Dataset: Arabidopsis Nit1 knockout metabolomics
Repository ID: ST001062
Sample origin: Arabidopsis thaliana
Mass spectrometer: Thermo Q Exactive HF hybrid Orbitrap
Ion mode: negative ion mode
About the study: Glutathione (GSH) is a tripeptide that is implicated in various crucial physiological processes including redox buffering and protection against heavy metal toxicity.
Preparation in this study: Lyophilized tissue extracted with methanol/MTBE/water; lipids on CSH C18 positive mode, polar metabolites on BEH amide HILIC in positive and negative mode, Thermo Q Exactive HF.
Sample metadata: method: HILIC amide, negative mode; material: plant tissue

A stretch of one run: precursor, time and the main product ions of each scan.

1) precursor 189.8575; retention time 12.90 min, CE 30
| Ion m/z | relative abundance |
| ---: | ---: |
| 61.9870 | 16 |
| 143.8642 | 100 |
| 161.8749 | 48 |
| 189.8576 | 16 |

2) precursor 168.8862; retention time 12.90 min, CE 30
| Ion m/z | relative abundance |
| ---: | ---: |
| 61.9870 | 9 |
| 122.8931 | 100 |

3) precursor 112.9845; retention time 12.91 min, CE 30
| Ion m/z | relative abundance |
| ---: | ---: |
| 55.3448 | 59 |
| 60.7494 | 78 |
| 68.9946 | 100 |
| 76.6387 | 61 |
| 104.5633 | 58 |

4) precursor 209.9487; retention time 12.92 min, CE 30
| Ion m/z | relative abundance |
| ---: | ---: |
| 61.9870 | 100 |
| 209.9487 | 80 |

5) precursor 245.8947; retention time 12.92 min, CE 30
| Ion m/z | relative abundance |
| ---: | ---: |
| 61.9870 | 100 |
| 199.9013 | 39 |
| 245.8947 | 37 |

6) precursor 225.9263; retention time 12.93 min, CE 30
| Ion m/z | relative abundance |
| ---: | ---: |
| 61.9870 | 100 |
| 225.9264 | 65 |

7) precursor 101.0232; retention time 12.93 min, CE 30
| Ion m/z | relative abundance |
| ---: | ---: |
| 59.0126 | 41 |
| 73.0283 | 100 |
| 76.9844 | 21 |
| 101.0235 | 31 |

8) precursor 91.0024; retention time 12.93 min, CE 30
| Ion m/z | relative abundance |
| ---: | ---: |
| 57.0761 | 80 |
| 61.9507 | 80 |
| 63.0093 | 85 |
| 63.8840 | 87 |
| 64.0928 | 82 |
| 65.0793 | 82 |
| 85.8995 | 86 |
| 85.9089 | 100 |

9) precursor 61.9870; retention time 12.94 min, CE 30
| Ion m/z | relative abundance |
| ---: | ---: |
| 61.9870 | 100 |

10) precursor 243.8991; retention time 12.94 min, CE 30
| Ion m/z | relative abundance |
| ---: | ---: |
| 61.9870 | 100 |
| 151.9137 | 3 |
| 197.9060 | 42 |
| 243.8994 | 42 |

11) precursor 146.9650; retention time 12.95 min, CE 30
| Ion m/z | relative abundance |
| ---: | ---: |
| 61.9870 | 100 |

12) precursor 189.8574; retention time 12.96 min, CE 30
| Ion m/z | relative abundance |
| ---: | ---: |
| 61.9871 | 16 |
| 143.8643 | 100 |
| 161.8750 | 50 |
| 189.8577 | 15 |

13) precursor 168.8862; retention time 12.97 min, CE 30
| Ion m/z | relative abundance |
| ---: | ---: |
| 61.9870 | 9 |
| 122.8931 | 100 |

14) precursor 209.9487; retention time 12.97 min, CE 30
| Ion m/z | relative abundance |
| ---: | ---: |
| 61.9870 | 100 |
| 209.9487 | 76 |

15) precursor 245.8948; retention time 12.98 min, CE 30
| Ion m/z | relative abundance |
| ---: | ---: |
| 61.9871 | 100 |
| 199.9014 | 39 |
| 245.8949 | 41 |

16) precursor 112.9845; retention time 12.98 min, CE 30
| Ion m/z | relative abundance |
| ---: | ---: |
| 70.7682 | 93 |
| 72.2249 | 84 |
| 84.0259 | 100 |
| 87.6627 | 90 |
| 106.4553 | 87 |

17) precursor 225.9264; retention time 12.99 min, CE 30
| Ion m/z | relative abundance |
| ---: | ---: |
| 61.9871 | 100 |
| 225.9266 | 63 |

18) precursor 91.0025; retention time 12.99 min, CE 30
| Ion m/z | relative abundance |
| ---: | ---: |
| 86.2009 | 100 |

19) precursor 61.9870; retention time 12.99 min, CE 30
| Ion m/z | relative abundance |
| ---: | ---: |
| 61.9870 | 100 |

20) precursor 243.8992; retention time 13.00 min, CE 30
| Ion m/z | relative abundance |
| ---: | ---: |
| 61.9870 | 100 |
| 197.9060 | 42 |
| 215.9198 | 3 |
| 243.8994 | 38 |

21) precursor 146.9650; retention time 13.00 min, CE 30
| Ion m/z | relative abundance |
| ---: | ---: |
| 61.9870 | 100 |

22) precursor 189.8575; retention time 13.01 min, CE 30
| Ion m/z | relative abundance |
| ---: | ---: |
| 61.9870 | 16 |
| 143.8642 | 100 |
| 161.8749 | 49 |
| 189.8575 | 17 |

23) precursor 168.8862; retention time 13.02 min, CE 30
| Ion m/z | relative abundance |
| ---: | ---: |
| 61.9871 | 9 |
| 122.8931 | 100 |

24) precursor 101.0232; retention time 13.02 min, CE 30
| Ion m/z | relative abundance |
| ---: | ---: |
| 59.0126 | 54 |
| 73.0284 | 100 |
| 96.9808 | 27 |
| 101.0234 | 32 |

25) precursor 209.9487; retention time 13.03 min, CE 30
| Ion m/z | relative abundance |
| ---: | ---: |
| 61.9870 | 100 |
| 209.9487 | 80 |

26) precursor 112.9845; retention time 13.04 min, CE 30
| Ion m/z | relative abundance |
| ---: | ---: |
| 68.9947 | 100 |
| 97.6661 | 75 |
| 110.8111 | 76 |

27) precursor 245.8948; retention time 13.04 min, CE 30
| Ion m/z | relative abundance |
| ---: | ---: |
| 61.9870 | 100 |
| 199.9010 | 35 |
| 245.8950 | 34 |

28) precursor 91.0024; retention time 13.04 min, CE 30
| Ion m/z | relative abundance |
| ---: | ---: |
| 76.6105 | 100 |

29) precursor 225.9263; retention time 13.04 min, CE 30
| Ion m/z | relative abundance |
| ---: | ---: |
| 61.9870 | 100 |
| 225.9264 | 69 |

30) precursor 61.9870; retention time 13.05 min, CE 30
| Ion m/z | relative abundance |
| ---: | ---: |
| 61.9870 | 100 |

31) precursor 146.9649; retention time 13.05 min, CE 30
| Ion m/z | relative abundance |
| ---: | ---: |
| 61.9870 | 100 |

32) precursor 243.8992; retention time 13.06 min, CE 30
| Ion m/z | relative abundance |
| ---: | ---: |
| 61.9870 | 100 |
| 197.9060 | 44 |
| 243.8993 | 43 |

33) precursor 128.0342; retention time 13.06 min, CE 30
| Ion m/z | relative abundance |
| ---: | ---: |
| 110.8788 | 2 |
| 128.0342 | 100 |

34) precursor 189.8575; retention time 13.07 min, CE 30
| Ion m/z | relative abundance |
| ---: | ---: |
| 61.9870 | 15 |
| 143.8642 | 100 |
| 161.8749 | 48 |
| 189.8576 | 14 |

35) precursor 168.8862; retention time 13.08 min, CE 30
| Ion m/z | relative abundance |
| ---: | ---: |
| 61.9871 | 9 |
| 122.8931 | 100 |

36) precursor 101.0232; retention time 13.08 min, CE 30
| Ion m/z | relative abundance |
| ---: | ---: |
| 51.9848 | 36 |
| 59.0126 | 84 |
| 73.0282 | 100 |
| 101.0232 | 67 |

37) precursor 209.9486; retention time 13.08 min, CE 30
| Ion m/z | relative abundance |
| ---: | ---: |
| 61.9870 | 100 |
| 209.9486 | 83 |

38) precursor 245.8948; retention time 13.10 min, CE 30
| Ion m/z | relative abundance |
| ---: | ---: |
| 61.9870 | 100 |
| 199.9014 | 40 |
| 245.8947 | 48 |

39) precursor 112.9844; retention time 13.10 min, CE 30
| Ion m/z | relative abundance |
| ---: | ---: |
| 67.3095 | 75 |
| 68.9944 | 100 |
| 74.5936 | 76 |
| 76.4409 | 79 |
| 79.6964 | 90 |
| 83.2385 | 86 |
| 107.5894 | 85 |

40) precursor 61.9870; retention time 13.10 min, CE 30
| Ion m/z | relative abundance |
| ---: | ---: |
| 61.9870 | 100 |

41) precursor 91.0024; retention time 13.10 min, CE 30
| Ion m/z | relative abundance |
| ---: | ---: |
| 54.7516 | 73 |
| 64.4674 | 77 |
| 84.6639 | 79 |
| 88.0918 | 100 |

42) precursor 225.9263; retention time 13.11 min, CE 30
| Ion m/z | relative abundance |
| ---: | ---: |
| 61.9870 | 100 |
| 225.9264 | 62 |

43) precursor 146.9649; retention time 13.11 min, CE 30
| Ion m/z | relative abundance |
| ---: | ---: |
| 61.9870 | 100 |

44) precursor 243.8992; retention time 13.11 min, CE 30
| Ion m/z | relative abundance |
| ---: | ---: |
| 61.9870 | 100 |
| 197.9060 | 43 |
| 243.8994 | 46 |

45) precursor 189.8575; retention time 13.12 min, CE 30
| Ion m/z | relative abundance |
| ---: | ---: |
| 61.9870 | 17 |
| 143.8642 | 100 |
| 161.8750 | 50 |
| 189.8574 | 17 |

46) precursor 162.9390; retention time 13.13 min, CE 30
| Ion m/z | relative abundance |
| ---: | ---: |
| 61.9870 | 100 |

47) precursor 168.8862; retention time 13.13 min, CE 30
| Ion m/z | relative abundance |
| ---: | ---: |
| 61.9870 | 9 |
| 122.8931 | 100 |

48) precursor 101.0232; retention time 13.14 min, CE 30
| Ion m/z | relative abundance |
| ---: | ---: |
| 53.9498 | 23 |
| 59.0126 | 23 |
| 73.0283 | 100 |
| 101.0234 | 27 |

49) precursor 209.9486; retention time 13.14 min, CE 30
| Ion m/z | relative abundance |
| ---: | ---: |
| 61.9870 | 100 |
| 209.9487 | 84 |

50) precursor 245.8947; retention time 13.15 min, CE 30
| Ion m/z | relative abundance |
| ---: | ---: |
| 61.9870 | 100 |
| 199.9013 | 42 |
| 245.8947 | 44 |

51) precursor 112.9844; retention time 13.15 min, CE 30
| Ion m/z | relative abundance |
| ---: | ---: |
| 51.9962 | 54 |
| 68.9945 | 100 |

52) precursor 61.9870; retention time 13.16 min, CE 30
| Ion m/z | relative abundance |
| ---: | ---: |
| 61.9870 | 100 |

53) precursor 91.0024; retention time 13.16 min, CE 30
| Ion m/z | relative abundance |
| ---: | ---: |
| 50.0205 | 76 |
| 51.0588 | 73 |
| 54.0463 | 72 |
| 54.0496 | 100 |
| 54.0652 | 76 |
| 56.0817 | 84 |
| 58.0221 | 91 |
| 58.9137 | 86 |
| 64.9038 | 76 |
| 86.9892 | 91 |

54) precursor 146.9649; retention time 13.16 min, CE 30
| Ion m/z | relative abundance |
| ---: | ---: |
| 61.9870 | 100 |

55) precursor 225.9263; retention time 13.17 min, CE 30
| Ion m/z | relative abundance |
| ---: | ---: |
| 61.9870 | 100 |
| 225.9264 | 57 |

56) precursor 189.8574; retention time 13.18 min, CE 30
| Ion m/z | relative abundance |
| ---: | ---: |
| 61.9871 | 15 |
| 143.8642 | 100 |
| 161.8750 | 47 |
| 189.8577 | 16 |

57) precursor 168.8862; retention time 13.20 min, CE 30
| Ion m/z | relative abundance |
| ---: | ---: |
| 61.9871 | 8 |
| 122.8931 | 100 |

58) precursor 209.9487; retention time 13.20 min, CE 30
| Ion m/z | relative abundance |
| ---: | ---: |
| 61.9870 | 100 |
| 209.9487 | 78 |

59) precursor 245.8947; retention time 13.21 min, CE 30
| Ion m/z | relative abundance |
| ---: | ---: |
| 61.9870 | 100 |
| 199.9010 | 42 |
| 245.8948 | 42 |

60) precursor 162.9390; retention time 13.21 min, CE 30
| Ion m/z | relative abundance |
| ---: | ---: |
| 61.9870 | 100 |

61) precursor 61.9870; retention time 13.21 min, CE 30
| Ion m/z | relative abundance |
| ---: | ---: |
| 61.9870 | 100 |

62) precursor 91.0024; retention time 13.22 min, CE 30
| Ion m/z | relative abundance |
| ---: | ---: |
| 54.2577 | 92 |
| 64.9284 | 100 |
| 81.3413 | 77 |

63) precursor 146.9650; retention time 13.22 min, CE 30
| Ion m/z | relative abundance |
| ---: | ---: |
| 61.9870 | 100 |

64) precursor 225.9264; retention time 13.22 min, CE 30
| Ion m/z | relative abundance |
| ---: | ---: |
| 61.9870 | 100 |
| 225.9264 | 71 |

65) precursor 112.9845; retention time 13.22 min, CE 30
| Ion m/z | relative abundance |
| ---: | ---: |
| 51.8374 | 57 |
| 53.8303 | 57 |
| 54.2068 | 64 |
| 68.9943 | 100 |
| 71.7530 | 81 |

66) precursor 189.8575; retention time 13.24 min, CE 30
| Ion m/z | relative abundance |
| ---: | ---: |
| 61.9871 | 16 |
| 143.8642 | 100 |
| 161.8749 | 48 |
| 189.8577 | 16 |

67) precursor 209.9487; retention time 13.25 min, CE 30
| Ion m/z | relative abundance |
| ---: | ---: |
| 61.9870 | 100 |
| 209.9487 | 79 |

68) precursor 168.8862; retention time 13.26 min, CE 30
| Ion m/z | relative abundance |
| ---: | ---: |
| 61.9870 | 9 |
| 122.8931 | 100 |

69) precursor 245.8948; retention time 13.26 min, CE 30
| Ion m/z | relative abundance |
| ---: | ---: |
| 61.9870 | 100 |
| 199.9013 | 39 |
| 245.8951 | 44 |

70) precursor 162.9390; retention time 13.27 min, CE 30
| Ion m/z | relative abundance |
| ---: | ---: |
| 61.9870 | 100 |

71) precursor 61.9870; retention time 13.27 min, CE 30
| Ion m/z | relative abundance |
| ---: | ---: |
| 61.9870 | 100 |

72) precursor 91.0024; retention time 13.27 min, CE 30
| Ion m/z | relative abundance |
| ---: | ---: |
| 50.6704 | 77 |
| 65.5616 | 95 |
| 84.1943 | 84 |
| 89.1457 | 100 |

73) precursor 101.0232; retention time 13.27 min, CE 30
| Ion m/z | relative abundance |
| ---: | ---: |
| 59.0125 | 54 |
| 73.0283 | 100 |
| 79.0807 | 28 |
| 101.0231 | 41 |

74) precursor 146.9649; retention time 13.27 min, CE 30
| Ion m/z | relative abundance |
| ---: | ---: |
| 61.9870 | 100 |

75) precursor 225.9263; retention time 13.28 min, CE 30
| Ion m/z | relative abundance |
| ---: | ---: |
| 61.9870 | 100 |
| 225.9264 | 61 |

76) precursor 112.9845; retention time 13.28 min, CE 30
| Ion m/z | relative abundance |
| ---: | ---: |
| 51.9307 | 97 |
| 57.7503 | 82 |
| 58.5084 | 100 |
| 68.9944 | 98 |
| 74.3129 | 71 |

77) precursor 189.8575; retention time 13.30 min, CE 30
| Ion m/z | relative abundance |
| ---: | ---: |
| 61.9870 | 15 |
| 143.8643 | 100 |
| 161.8749 | 49 |
| 189.8578 | 16 |

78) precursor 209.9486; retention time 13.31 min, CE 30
| Ion m/z | relative abundance |
| ---: | ---: |
| 61.9870 | 100 |
| 209.9487 | 82 |

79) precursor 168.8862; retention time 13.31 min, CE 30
| Ion m/z | relative abundance |
| ---: | ---: |
| 61.9870 | 9 |
| 122.8931 | 100 |

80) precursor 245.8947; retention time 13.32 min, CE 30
| Ion m/z | relative abundance |
| ---: | ---: |
| 61.9870 | 100 |
| 199.9013 | 39 |
| 245.8951 | 39 |

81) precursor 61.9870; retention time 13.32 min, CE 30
| Ion m/z | relative abundance |
| ---: | ---: |
| 61.9870 | 100 |

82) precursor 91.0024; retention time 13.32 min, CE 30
| Ion m/z | relative abundance |
| ---: | ---: |
| 63.7313 | 96 |
| 86.9072 | 91 |
| 87.1041 | 100 |

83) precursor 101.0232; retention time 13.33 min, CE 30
| Ion m/z | relative abundance |
| ---: | ---: |
| 59.0126 | 40 |
| 59.8980 | 21 |
| 73.0284 | 100 |
| 75.9774 | 19 |
| 101.0234 | 29 |

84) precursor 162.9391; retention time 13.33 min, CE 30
| Ion m/z | relative abundance |
| ---: | ---: |
| 61.9870 | 100 |

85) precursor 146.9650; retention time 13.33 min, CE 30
| Ion m/z | relative abundance |
| ---: | ---: |
| 61.9870 | 100 |

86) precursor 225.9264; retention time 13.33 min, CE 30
| Ion m/z | relative abundance |
| ---: | ---: |
| 61.9871 | 100 |
| 225.9265 | 55 |

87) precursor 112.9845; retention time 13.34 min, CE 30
| Ion m/z | relative abundance |
| ---: | ---: |
| 51.3243 | 84 |
| 53.4980 | 81 |
| 73.4267 | 91 |
| 88.6785 | 100 |

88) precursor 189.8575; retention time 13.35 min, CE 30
| Ion m/z | relative abundance |
| ---: | ---: |
| 61.9871 | 17 |
| 143.8642 | 100 |
| 161.8749 | 48 |
| 189.8577 | 15 |

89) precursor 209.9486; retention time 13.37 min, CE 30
| Ion m/z | relative abundance |
| ---: | ---: |
| 61.9870 | 100 |
| 209.9487 | 76 |

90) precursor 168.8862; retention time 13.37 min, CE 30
| Ion m/z | relative abundance |
| ---: | ---: |
| 61.9870 | 9 |
| 122.8931 | 100 |

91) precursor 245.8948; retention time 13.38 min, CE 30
| Ion m/z | relative abundance |
| ---: | ---: |
| 61.9870 | 100 |
| 199.9013 | 37 |
| 245.8947 | 37 |

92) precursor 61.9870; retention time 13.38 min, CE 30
| Ion m/z | relative abundance |
| ---: | ---: |
| 61.9870 | 100 |

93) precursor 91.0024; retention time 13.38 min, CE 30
| Ion m/z | relative abundance |
| ---: | ---: |
| 55.1332 | 100 |
| 74.0406 | 100 |

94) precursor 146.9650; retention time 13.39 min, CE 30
| Ion m/z | relative abundance |
| ---: | ---: |
| 61.9870 | 100 |

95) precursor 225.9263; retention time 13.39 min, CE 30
| Ion m/z | relative abundance |
| ---: | ---: |
| 61.9870 | 100 |
| 225.9264 | 60 |

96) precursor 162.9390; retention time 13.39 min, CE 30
| Ion m/z | relative abundance |
| ---: | ---: |
| 61.9870 | 100 |

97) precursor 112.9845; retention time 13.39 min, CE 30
| Ion m/z | relative abundance |
| ---: | ---: |
| 51.3436 | 45 |
| 51.3465 | 51 |
| 63.3451 | 52 |
| 65.5206 | 68 |
| 68.9946 | 100 |
| 82.9805 | 48 |
| 84.2215 | 45 |
| 105.0629 | 61 |

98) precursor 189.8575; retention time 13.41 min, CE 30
| Ion m/z | relative abundance |
| ---: | ---: |
| 61.9870 | 15 |
| 143.8642 | 100 |
| 161.8749 | 46 |
| 189.8577 | 15 |

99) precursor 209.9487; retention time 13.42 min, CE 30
| Ion m/z | relative abundance |
| ---: | ---: |
| 61.9870 | 100 |
| 209.9487 | 76 |

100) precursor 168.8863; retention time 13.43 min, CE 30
| Ion m/z | relative abundance |
| ---: | ---: |
| 61.9870 | 11 |
| 122.8931 | 100 |
